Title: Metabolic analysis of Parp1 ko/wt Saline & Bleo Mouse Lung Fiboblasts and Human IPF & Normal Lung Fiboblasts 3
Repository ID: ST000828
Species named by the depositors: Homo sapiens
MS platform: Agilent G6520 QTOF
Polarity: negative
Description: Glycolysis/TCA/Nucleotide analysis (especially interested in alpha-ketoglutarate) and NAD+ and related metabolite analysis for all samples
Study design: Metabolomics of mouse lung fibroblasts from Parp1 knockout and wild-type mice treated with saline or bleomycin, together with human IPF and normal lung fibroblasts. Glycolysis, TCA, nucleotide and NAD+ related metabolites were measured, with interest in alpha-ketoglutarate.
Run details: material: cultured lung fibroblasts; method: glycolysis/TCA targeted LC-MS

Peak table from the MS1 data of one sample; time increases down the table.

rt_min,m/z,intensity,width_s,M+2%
20.97,325.017,9.2e2,33,-
20.97,376.942,7.6e2,16,-
21.02,1176.234,1.3e3,300,-
21.02,171.137,7.8e2,24,-
21.04,286.836,9.1e2,11,-
21.07,143.106,7.6e2,30,-
21.07,284.267,7.5e2,26,-
21.09,223.022,7.6e2,7,-
21.10,285.098,7.5e2,17,-
21.12,114.925,1.4e3,118,-
21.14,230.848,1.0e3,14,-
21.15,344.801,8.8e2,5,-
21.15,190.896,7.6e2,28,-
21.17,284.844,1.3e3,177,-
21.17,176.044,9.0e2,23,-
21.19,246.888,2.1e3,62,-
21.19,192.901,1.8e3,247,-
21.20,220.887,1.2e3,18,-
21.22,285.103,9.2e2,6,-
21.22,241.217,8.4e2,31,-
21.24,330.899,8.8e2,10,-
21.25,382.550,1.3e3,19,-
21.27,344.795,9.0e2,8,-
21.30,270.875,1.1e3,15,-
21.34,116.970,1.2e3,9,-
21.34,426.020,1.1e3,19,-
21.34,261.055,9.3e2,15,-
21.35,110.898,9.8e2,32,-
21.35,487.284,7.5e2,23,-
21.37,463.975,7.5e2,13,-
21.39,284.268,9.1e2,21,-
21.44,208.866,7.8e2,12,-
21.45,173.001,3.1e3,12,-
21.45,325.014,7.5e2,14,-
21.47,281.247,8.8e2,26,-
21.49,984.009,1.3e3,36,-
21.49,308.876,8.3e2,10,-
21.52,248.881,1.5e3,20,-
21.52,304.778,8.7e2,46,-
21.54,116.968,1.5e3,86,-
21.54,194.944,1.0e3,20,-
21.57,344.801,8.6e2,5,-
21.59,142.019,7.9e2,14,-
21.60,229.013,9.3e2,12,-
21.64,983.999,1.1e3,10,-
21.65,155.948,9.9e2,10,-
21.67,292.891,8.4e2,18,-
21.68,881.023,2.9e3,936,-
21.68,174.953,1.9e3,74,-
21.70,220.888,1.1e3,16,-
21.72,285.099,9.2e2,48,-
21.73,286.838,7.8e2,46,-
21.75,170.907,1.1e3,40,-
21.80,157.122,1.2e3,33,-
21.80,256.236,9.7e2,23,-
21.80,330.902,8.8e2,15,-
21.80,284.268,7.7e2,37,-
21.80,142.020,7.5e2,32,-
21.82,173.002,2.9e3,9,-
21.85,535.081,2.1e3,11,-
21.87,176.044,9.2e2,97,-
21.88,270.876,1.2e3,10,-
21.88,554.058,9.1e2,19,-
21.90,284.847,1.0e3,11,-
21.90,306.850,9.4e2,6,-
21.90,281.250,7.7e2,19,-
21.92,270.932,1.7e3,121,-
21.92,233.921,8.4e2,10,-
21.92,1010.017,7.8e2,19,-
21.93,535.580,9.8e2,16,-
21.93,292.892,8.3e2,12,-
21.95,543.940,8.9e2,12,-
21.97,325.017,1.1e3,51,-
22.00,150.945,7.9e2,6,-
22.02,256.237,1.2e3,5,-
22.03,505.987,1.5e3,22,-
22.08,194.947,7.9e2,8,-
22.10,270.872,1.2e3,13,-
22.12,330.901,9.0e2,5,-
22.12,241.215,8.7e2,113,-
22.12,230.847,7.5e2,7,-
22.18,249.037,2.1e3,12,-
22.18,174.954,2.0e3,35,-
22.18,116.970,1.2e3,9,-
22.22,229.010,9.0e2,33,-
22.22,171.136,7.8e2,22,-
22.25,281.249,8.5e2,13,-
22.27,261.057,1.4e3,52,-
22.27,1010.023,1.0e3,79,-
22.27,194.943,8.4e2,13,-
22.28,193.051,9.6e2,8,-
22.28,285.097,9.4e2,8,-
22.32,210.916,2.8e3,163,-
22.32,1005.970,7.6e2,216,-
22.35,206.868,9.4e2,36,-
22.40,325.017,1.1e3,20,-
22.40,142.018,7.6e2,7,-
22.43,170.908,8.6e2,22,-
22.45,310.895,7.9e2,5,-
22.47,856.981,7.5e2,109,-
22.48,246.889,2.1e3,115,-
22.48,248.882,1.4e3,12,-
22.48,983.997,1.1e3,36,-
22.48,755.983,8.9e2,43,-
22.48,558.062,7.7e2,30,-
22.53,220.886,7.5e2,42,-
22.57,176.981,1.2e3,15,-
22.57,305.024,8.4e2,21,-
22.58,249.035,2.0e3,48,-
22.58,344.805,1.0e3,12,-
22.58,284.266,8.6e2,38,-
22.60,194.937,8.7e2,12,-
22.60,968.006,8.0e2,10,-
22.60,1080.008,7.8e2,224,-
22.63,248.969,1.1e3,8,-
22.63,285.098,8.7e2,40,-
22.67,270.931,1.7e3,19,-
22.67,248.881,1.4e3,7,-
22.67,364.888,7.7e2,58,-
22.73,258.917,1.5e3,9,-
22.73,248.042,9.1e2,41,-
22.75,188.902,1.1e3,50,-
22.77,281.245,1.1e3,21,-
22.77,92.927,8.5e2,52,-
22.80,110.898,9.4e2,18,-
22.83,306.074,1.9e3,29,-
22.83,234.922,1.0e3,82,-
22.85,248.879,1.2e3,20,-
22.85,194.942,9.2e2,30,-
22.87,306.853,1.2e3,71,-
22.88,248.971,1.3e3,18,-
22.88,193.053,8.2e2,14,-
22.92,312.901,7.7e2,13,-
22.97,270.932,1.5e3,67,-
23.00,116.966,1.4e3,7,-
23.03,984.009,1.1e3,38,-
23.05,248.883,1.4e3,65,-
23.05,156.944,9.7e2,43,-
23.07,983.998,1.1e3,15,-
23.07,755.981,9.1e2,33,-
23.08,292.891,1.2e3,69,-
23.08,284.843,9.3e2,29,-
23.15,230.914,1.1e3,54,-
23.17,176.043,9.6e2,12,-
23.18,150.944,7.9e2,60,-
23.20,270.878,1.4e3,152,-
23.22,249.037,1.6e3,10,-
23.23,306.075,1.4e3,122,-
23.23,288.911,1.2e3,10,-
23.32,248.971,1.3e3,51,-
23.32,306.854,1.1e3,27,-
23.35,1042.040,1.7e3,122,-
23.35,996.288,9.3e2,8,-
23.37,248.878,1.2e3,8,-
23.40,170.908,8.0e2,38,-
23.42,156.942,8.6e2,15,-
23.48,284.843,1.0e3,17,-
23.50,210.922,3.4e3,84,-
23.50,984.011,1.1e3,21,-
23.50,310.898,8.6e2,5,-
23.50,306.849,8.3e2,10,-
23.55,292.893,9.3e2,9,-
23.57,256.237,8.5e2,10,-
23.58,284.847,7.5e2,9,-
23.60,176.044,8.4e2,17,-
23.62,258.919,2.3e3,14,-
23.63,193.052,9.1e2,39,-
23.67,156.945,1.0e3,53,-
23.70,605.996,1.8e3,492,-
23.72,285.098,1.0e3,33,-
23.75,959.985,1.8e3,49,-
23.75,984.006,1.5e3,23,-
23.75,1176.234,1.4e3,321,-
23.75,116.966,1.2e3,24,-
23.77,292.890,1.1e3,8,-
23.77,285.101,8.3e2,7,-
23.80,194.941,1.1e3,13,-
23.82,258.920,3.0e3,31,-
23.82,288.907,1.5e3,131,-
23.83,128.035,9.3e2,36,-
23.90,116.969,1.1e3,9,-
23.92,241.219,8.6e2,22,-
23.92,1010.022,8.3e2,79,-
23.93,246.889,1.7e3,16,-
23.93,285.099,1.0e3,42,-
23.93,193.050,8.2e2,23,-
23.97,281.248,8.6e2,30,-
23.98,286.911,2.9e3,303,-
23.98,94.981,1.1e3,54,-
24.02,116.966,1.1e3,6,-
24.07,191.019,1.0e3,108,-
24.08,233.923,1.3e3,82,-
24.08,292.889,9.7e2,12,-
24.10,210.925,3.6e3,53,-
24.10,332.914,1.0e3,7,-
24.10,230.915,8.3e2,27,-
24.17,194.938,1.0e3,14,-
24.17,233.920,8.5e2,11,-
24.17,248.042,7.8e2,11,-
24.18,983.996,1.0e3,6,-
